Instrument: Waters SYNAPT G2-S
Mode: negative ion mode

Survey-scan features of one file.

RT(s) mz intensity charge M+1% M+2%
315 798.239 4.5e3 - - -
315 178.815 2.2e3 - - -
318 806.205 2.0e3 - - -
318 745.232 6.2e2 1 69 -
323 807.209 6.4e3 1 43 -
326 774.249 1.7e4 1 40 12
326 714.249 9.1e3 1 34 -
326 824.245 3.4e3 - - -
326 764.244 1.2e3 - - -
329 857.207 4.2e4 1 45 11
332 732.215 5.3e2 - - -
335 771.237 5.5e3 1 43 11
335 883.213 3.2e3 1 46 17
338 833.215 5.9e4 1 44 10
338 800.254 1.6e4 1 40 11
338 740.253 5.4e3 1 44 -
338 837.176 1.8e3 - - -
338 224.722 4.9e2 - - -
341 782.214 2.9e3 1 48 -
341 130.918 1.5e3 - - -
341 327.064 9.4e2 - - -
344 824.245 5.0e3 1 50 -
344 736.221 4.4e3 1 36 -
344 850.252 2.0e3 1 57 -
344 764.247 1.5e3 1 54 -
344 1064.266 5.5e2 - - -
347 859.223 2.9e3 - - -
352 758.222 5.8e3 1 39 -
352 180.812 1.1e3 - - -
355 821.235 8.2e2 - - -
358 826.260 8.7e3 1 53 -
358 712.234 2.2e3 - - -
358 766.260 2.0e3 - - -
358 797.242 6.5e2 - - -
358 294.843 4.7e2 - - -
361 762.233 5.7e2 - - -
364 859.223 6.3e3 1 41 12
364 762.228 9.1e2 1 63 -
367 325.065 4.1e4 1 17 4
367 339.077 4.0e4 1 20 4
367 311.055 1.0e4 1 19 5
367 501.132 6.1e3 1 32 6
367 297.045 2.1e3 1 18 -
367 235.015 2.1e3 - - -
367 367.098 1.2e3 1 16 -
367 353.085 1.2e3 1 20 -
367 381.107 1.1e3 1 26 -
367 515.143 8.3e2 1 28 -
367 473.110 8.0e2 1 28 -
367 421.074 7.5e2 - - -
367 395.118 6.8e2 - - -
367 485.099 6.6e2 - - -
367 491.163 6.4e2 - - -
367 186.974 6.0e2 - - -
367 182.945 5.9e2 - - -
367 477.151 5.5e2 - - -
367 1003.325 4.6e2 - - -
367 463.142 4.4e2 - - -
370 800.254 9.1e3 1 49 12
370 740.254 2.1e3 1 38 -
370 772.240 1.6e3 - - -
370 247.719 6.9e2 - - -
373 788.258 1.0e3 - - -
376 747.295 4.1e4 1 41 -
376 687.295 3.5e4 1 35 -
376 784.228 1.5e3 1 55 -
376 816.260 1.1e3 - - -
381 850.252 6.8e4 1 46 12
381 790.252 1.9e4 1 46 10
381 791.203 9.8e2 - - -
381 1063.261 7.4e2 - - -
384 690.258 1.3e4 1 35 -
384 859.221 1.6e3 - - -
384 818.219 7.3e2 - - -
384 814.265 4.3e2 - - -
387 750.256 3.0e4 1 44 9
387 740.225 1.1e3 - - -
387 797.243 4.5e2 - - -
390 355.029 1.1e3 - - -
390 132.820 7.5e2 - - -
393 885.228 2.1e3 1 64 -
393 876.257 2.0e3 - - -
393 383.050 1.2e3 - - -
393 100.897 1.2e3 - - -
393 99.889 1.2e3 - - -
393 773.301 1.1e3 1 49 -
393 747.246 7.1e2 1 36 -
399 776.262 1.5e5 1 36 8
399 716.263 6.4e4 1 37 6
399 909.220 1.3e4 1 50 -
399 809.225 1.3e4 1 38 10
399 844.225 2.0e3 - - -
399 784.229 1.1e3 - - -
399 253.125 8.2e2 - - -
399 717.214 4.2e2 - - -
405 762.232 3.7e4 1 43 9
405 773.253 3.1e3 1 46 11
405 471.118 9.6e2 - - -
409 826.262 1.9e5 1 43 9
409 766.262 6.8e4 1 42 9
